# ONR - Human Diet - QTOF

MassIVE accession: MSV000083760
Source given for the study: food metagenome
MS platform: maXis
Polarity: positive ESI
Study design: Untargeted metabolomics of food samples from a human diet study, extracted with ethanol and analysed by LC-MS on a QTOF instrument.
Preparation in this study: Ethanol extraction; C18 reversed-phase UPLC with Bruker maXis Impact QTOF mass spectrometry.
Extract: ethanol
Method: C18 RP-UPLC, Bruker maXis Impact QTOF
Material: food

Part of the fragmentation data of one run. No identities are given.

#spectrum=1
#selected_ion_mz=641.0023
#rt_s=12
#m/z|Intensity
122.9231|681
158.9638|1171
191.0771|10000
193.0002|490
200.0401|2590
201.0489|475
207.0494|2053
209.0513|513
216.9230|748
218.9203|748
219.0855|1157
226.9513|2913
232.8974|1416
235.0577|1041
237.0742|533
242.9273|1147
271.0792|706
285.0933|873
288.9237|480
301.0562|1387
302.0526|518
304.8912|998
305.0555|2524
321.0354|643
327.0551|2351
337.1724|576
343.0254|619
359.1632|581
367.0303|864
368.1247|480
369.0480|734
369.1238|609
373.0441|1573
389.0307|566
421.1252|562
573.2498|518
END

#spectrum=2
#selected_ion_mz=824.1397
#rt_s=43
#m/z|Intensity
160.0743|555
174.0914|3103
186.0919|10000
187.0924|1207
203.0527|3225
203.1178|9780
204.1193|1852
622.0272|564
644.0104|1766
END

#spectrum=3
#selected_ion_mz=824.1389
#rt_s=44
#m/z|Intensity
160.0759|439
174.0908|4333
186.0915|10000
187.0943|1107
203.0530|1981
203.1178|9751
204.1198|1985
622.0266|606
644.0073|1054
END

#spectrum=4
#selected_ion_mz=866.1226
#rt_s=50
#m/z|Intensity
213.0729|1127
227.0891|502
245.0991|10000
246.1022|1593
622.0471|429
644.0228|821
END

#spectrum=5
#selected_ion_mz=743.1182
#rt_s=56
#m/z|Intensity
105.0704|1187
122.0954|1134
622.0273|10000
623.0370|1422
END

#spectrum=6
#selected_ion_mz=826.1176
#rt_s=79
#m/z|Intensity
188.0702|4617
203.0525|1359
205.0957|2249
622.0299|10000
623.0287|1425
624.0294|487
644.0100|591
END

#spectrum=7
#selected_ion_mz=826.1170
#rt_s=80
#m/z|Intensity
188.0720|4001
203.0511|593
205.0964|1362
622.0302|10000
623.0323|1951
644.0146|937
END

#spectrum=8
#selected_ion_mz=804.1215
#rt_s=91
#m/z|Intensity
183.0991|10000
184.1008|1256
644.0127|1910
END

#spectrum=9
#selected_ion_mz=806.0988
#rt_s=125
#m/z|Intensity
185.0776|10000
186.0837|673
644.0104|9087
645.0197|1851
646.0170|451
END

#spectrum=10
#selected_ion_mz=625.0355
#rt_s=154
#m/z|Intensity
477.9899|450
540.0066|1126
622.0285|10000
623.0322|1786
END

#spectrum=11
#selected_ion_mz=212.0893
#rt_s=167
#m/z|Intensity
84.9570|619
117.0602|508
123.0415|776
130.0620|808
131.9277|606
141.0670|528
144.0815|1206
153.0565|730
154.0635|2314
155.0646|645
167.0723|4160
168.0803|10000
169.0858|1754
170.0890|495
174.9826|619
END

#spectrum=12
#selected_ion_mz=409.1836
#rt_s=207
#m/z|Intensity
85.0263|66
86.0953|149
112.1101|67
120.0798|77
129.1000|77
131.0842|70
134.0632|73
135.1174|75
136.0763|111
140.0669|120
140.1057|73
149.0969|70
158.9921|81
164.1035|251
165.1105|90
173.1291|139
177.1640|123
185.0417|68
194.1186|75
196.1345|127
203.0522|450
210.1120|151
212.1258|237
221.1282|66
229.1178|319
230.1386|470
247.0528|79
247.1272|78
277.1919|81
323.1964|833
324.2018|131
353.2034|136
371.2122|73
409.1828|10000
END

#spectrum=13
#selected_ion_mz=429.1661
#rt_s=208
#m/z|Intensity
147.1114|587
167.0648|560
183.1478|796
197.0772|573
211.0876|10000
212.0920|1201
213.1576|688
219.0915|566
235.0881|512
247.0849|2245
248.0914|1079
261.1008|4619
262.1022|641
277.0986|748
278.1043|8071
279.1106|1848
283.1110|958
285.1227|863
302.1234|1429
303.1279|762
327.1156|1227
328.1117|587
345.1229|2118
346.1280|614
393.1451|2225
394.1500|1322
411.1593|1376
411.1999|1382
427.1615|715
429.1638|1707
END

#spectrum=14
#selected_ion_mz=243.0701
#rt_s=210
#m/z|Intensity
105.0685|456
181.0746|704
195.0914|10000
196.0950|1458
206.0844|403
207.0909|1270
225.1017|877
END

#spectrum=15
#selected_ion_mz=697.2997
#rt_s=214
#m/z|Intensity
70.0658|632
143.1191|927
171.1154|1305
183.1500|2397
199.1063|1010
211.1442|4944
212.1474|790
215.1371|667
217.1184|4985
218.1218|886
268.1632|1449
294.1800|1298
300.1582|543
307.1185|598
312.1924|10000
313.1957|1545
318.1672|3091
319.1608|687
353.2526|591
365.2213|549
383.2278|1490
451.1782|756
454.3030|1216
482.2952|1779
483.2971|652
507.0879|529
510.2940|982
528.3044|5605
529.3035|1909
568.2723|667
697.2970|4724
END

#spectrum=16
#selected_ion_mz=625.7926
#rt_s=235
#m/z|Intensity
535.7612|2676
536.2612|1566
536.7626|609
540.0075|826
541.0081|799
592.3866|583
616.7864|4441
617.2886|2664
617.7887|1196
622.0286|4639
623.0317|10000
624.0342|1719
END

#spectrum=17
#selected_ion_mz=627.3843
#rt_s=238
#m/z|Intensity
86.0958|517
127.0396|493
156.1006|410
157.1087|452
175.1194|768
225.1221|1671
243.1340|1494
255.1441|3230
256.1501|554
272.1709|2554
318.1488|480
328.2240|484
356.2156|509
457.2102|1692
457.7063|427
477.9855|636
479.9951|439
520.7584|690
526.7537|529
527.2625|542
534.7533|2220
535.2570|1843
535.7565|1121
536.2576|1010
536.7585|546
541.0176|410
542.0112|1190
608.3863|726
615.7787|4980
616.2804|3628
616.7820|3108
617.2874|1605
617.7857|595
624.0324|10000
625.0380|1141
627.3806|9238
END

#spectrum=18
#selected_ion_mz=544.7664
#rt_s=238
#m/z|Intensity
128.0697|1248
147.0721|459
163.0402|512
247.1241|518
293.1436|447
324.9998|553
343.0149|635
347.0789|718
379.0287|506
430.3360|724
457.2082|1183
535.7629|10000
536.2621|5234
536.7617|2319
537.2744|830
END

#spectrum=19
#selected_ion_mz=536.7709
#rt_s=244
#m/z|Intensity
84.0802|428
112.0756|510
163.0401|862
377.0876|559
457.2070|1516
457.7046|441
526.7550|10000
527.2568|4233
527.7602|2421
528.2582|967
END

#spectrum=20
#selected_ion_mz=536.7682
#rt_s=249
#m/z|Intensity
112.0758|878
414.3377|809
527.7630|10000
528.2648|6035
528.7668|2048
529.2668|483
END

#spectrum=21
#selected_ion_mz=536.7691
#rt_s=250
#m/z|Intensity
112.0754|566
414.3368|771
527.7631|10000
528.2652|5581
528.7664|1918
529.2703|572
END

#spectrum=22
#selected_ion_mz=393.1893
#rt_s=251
#m/z|Intensity
87.0431|377
93.0707|312
133.0975|350
175.1485|639
199.0619|381
199.1805|570
205.0427|300
305.1624|443
375.1940|335
391.2005|320
393.1888|10000
END

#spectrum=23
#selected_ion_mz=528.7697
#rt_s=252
#m/z|Intensity
97.0257|194
127.0406|301
159.1146|261
161.1342|323
271.0593|226
309.0067|686
312.1093|221
318.1096|380
319.1177|224
327.0182|808
334.0936|231
345.0297|883
346.0291|199
361.0036|286
363.0382|380
414.3448|216
415.3339|194
416.3557|447
417.3519|241
457.2054|331
518.7448|291
519.7629|952
520.2661|925
526.7576|480
527.2672|244
528.7733|10000
END

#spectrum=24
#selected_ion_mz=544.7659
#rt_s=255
#m/z|Intensity
84.0806|471
110.0682|514
121.0635|602
128.0721|453
130.0851|621
133.0509|457
145.0486|672
161.1331|1195
165.0951|411
188.0728|467
255.2149|434
305.1597|429
430.3307|1167
431.3410|593
448.3454|938
457.2043|3650
457.7117|2512
458.2063|1223
505.7303|523
512.2446|621
526.7551|836
535.7604|10000
536.2641|6313
536.7653|1466
537.2649|645
544.7659|649
END

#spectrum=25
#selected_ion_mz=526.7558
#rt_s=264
#m/z|Intensity
164.1078|945
178.1233|1157
394.3104|563
451.7289|382
452.2367|386
460.7326|524
492.2567|563
517.7537|1937
518.2518|1311
518.7519|768
525.1829|358
526.7543|10000
END

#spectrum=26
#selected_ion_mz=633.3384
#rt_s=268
#m/z|Intensity
133.0988|367
140.1052|478
232.1041|313
245.1275|329
255.2102|1190
261.1298|416
305.1590|552
349.1778|634
435.2756|511
437.2454|313
457.2010|342
481.2627|403
574.3781|1128
575.3571|420
630.3303|1683
630.8360|1272
631.3293|671
633.3376|10000
END

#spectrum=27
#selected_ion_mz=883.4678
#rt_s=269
#m/z|Intensity
116.0683|726
120.0781|753
147.0744|1591
173.1282|1552
201.1248|3345
202.1266|687
217.1383|1047
235.1454|563
244.1292|10000
245.1294|1819
246.1266|962
261.1136|556
300.1907|5801
301.1947|1552
302.2033|720
397.2447|524
435.2560|1394
463.2628|622
465.2578|497
530.2843|930
546.7755|641
560.2952|609
652.3430|1093
653.3482|746
707.3864|524
724.8024|576
734.3785|504
816.4337|805
817.4331|628
881.4141|511
883.4641|1152
END

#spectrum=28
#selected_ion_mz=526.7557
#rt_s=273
#m/z|Intensity
97.0264|491
135.0791|475
163.0378|609
255.2123|743
412.3193|519
445.7322|731
461.7313|464
523.2648|648
526.7554|10000
END

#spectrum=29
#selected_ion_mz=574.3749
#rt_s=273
#m/z|Intensity
133.0985|1698
164.1085|1074
203.0236|1021
253.1957|3674
308.0680|1406
351.0911|1021
411.1738|1008
558.3701|2135
568.2733|1180
574.3724|10000
END

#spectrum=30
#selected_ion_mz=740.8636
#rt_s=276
#m/z|Intensity
70.0646|1257
89.0626|820
120.0794|528
133.0840|1450
166.0871|1215
167.0802|843
177.1122|617
181.0957|1027
185.0913|1427
209.0901|1135
217.1325|3406
218.1333|923
226.1556|3066
227.1584|848
233.0968|1823
234.0975|1017
245.1268|1290
261.0881|853
263.1385|10000
264.1416|1979
326.1719|933
358.1488|495
371.2126|537
389.2181|1531
416.3499|518
433.2629|589
437.2350|499
470.2762|603
479.7523|556
489.2323|579
585.3306|523
588.3019|678
610.8210|570
633.3364|721
714.3779|1239
715.3962|853
END

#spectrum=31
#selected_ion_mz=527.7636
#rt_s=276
#m/z|Intensity
97.0642|577
127.0369|623
137.0991|564
140.0839|544
145.0486|1121
147.0479|564
157.1003|708
164.0717|1284
165.0558|1199
165.0920|1140
255.2121|1343
277.2235|518
327.1391|931
328.1127|1259
329.1197|1553
414.3374|845
417.3530|760
446.7430|635
518.7653|812
519.2595|1009
520.2671|518
525.2231|596
527.7642|10000
END

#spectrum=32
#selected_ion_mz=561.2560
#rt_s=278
#m/z|Intensity
115.0757|466
145.0494|514
161.1331|792
173.1325|492
201.0067|519
219.0173|428
255.2098|3174
256.2155|487
261.0282|795
272.0651|404
273.2211|497
279.0392|861
285.2580|495
345.0491|795
363.0593|1915
381.0700|641
399.3267|619
423.0810|10000
424.0836|1709
441.0916|3132
442.0950|524
471.2216|545
471.7237|430
528.7665|544
561.2557|1467
END

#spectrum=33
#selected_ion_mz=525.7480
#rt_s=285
#m/z|Intensity
97.0278|132
112.9902|132
136.0814|201
145.0483|269
163.0359|126
164.0708|144
268.0557|138
410.3044|551
411.2996|274
444.7235|200
445.2173|154
459.7271|616
460.2297|422
460.7271|126
479.1380|278
523.2228|129
523.2889|130
525.7478|10000
END

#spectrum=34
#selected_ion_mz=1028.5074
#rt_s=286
#m/z|Intensity
135.0030|160
644.0128|251
644.0383|303
896.4995|206
1028.5070|10000
END

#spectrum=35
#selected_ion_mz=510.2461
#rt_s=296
#m/z|Intensity
123.0816|475
137.0591|3943
138.0630|731
173.0220|441
203.1782|673
231.1750|1443
249.1888|2898
273.0756|1362
277.1805|10000
278.1813|2725
320.2182|1067
347.0528|707
351.2161|5020
352.2181|1200
365.0476|470
431.1839|1658
492.2349|1403
END

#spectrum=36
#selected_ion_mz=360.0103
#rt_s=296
#m/z|Intensity
107.0483|1835
119.0488|491
153.0173|545
206.9981|491
217.0075|647
271.0290|618
273.0769|710
289.0461|608
299.0246|545
305.0353|462
311.0225|589
312.0257|691
317.0412|4763
318.0446|769
329.0298|793
330.0376|642
331.0347|462
335.0513|10000
336.0554|2268
347.0439|414
348.0433|618
353.0611|443
END

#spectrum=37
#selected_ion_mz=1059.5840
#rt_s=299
#m/z|Intensity
135.0028|164
225.1162|146
255.1412|115
255.2157|157
350.2172|347
417.3310|137
497.2855|156
609.3664|231
687.3494|253
704.3746|185
1059.5820|10000
END

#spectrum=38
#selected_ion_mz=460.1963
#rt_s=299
#m/z|Intensity
137.0589|536
164.0702|2961
165.0739|529
250.1059|469
264.1238|10000
265.1279|2551
386.1595|1212
END

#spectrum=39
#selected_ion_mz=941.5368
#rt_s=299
#m/z|Intensity
136.0757|7700
169.1339|2510
181.0968|4431
183.1491|2039
197.1263|3635
211.1439|3374
231.1706|2612
258.1073|1527
264.1275|1092
275.1035|1957
292.1303|9932
293.1357|1969
310.2199|975
324.2336|1069
421.1716|7461
422.1772|2793
437.2051|1016
441.3085|3037
559.3289|1272
559.8270|1278
616.3719|987
616.8783|958
617.2921|1034
730.3768|2566
730.9562|1678
731.3782|1034
731.4470|1626
731.9526|1011
769.4155|1348
787.3928|1219
825.9611|1022
826.4534|3008
882.4995|1632
882.9988|1423
898.5493|1493
941.5334|10000
END

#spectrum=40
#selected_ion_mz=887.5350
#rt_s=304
#m/z|Intensity
86.0973|185
183.1455|152
200.1414|308
201.1407|254
226.1303|152
228.1330|444
237.1322|404
243.1317|527
254.1577|229
296.2045|171
351.2207|238
368.2097|150
418.2512|217
515.2987|531
532.3231|394
574.2774|200
583.3279|221
610.3721|146
638.3494|258
639.3475|156
722.4611|169
740.4662|169
761.7426|371
762.0815|637
762.4209|361
762.7428|294
834.4679|190
887.5319|10000
END
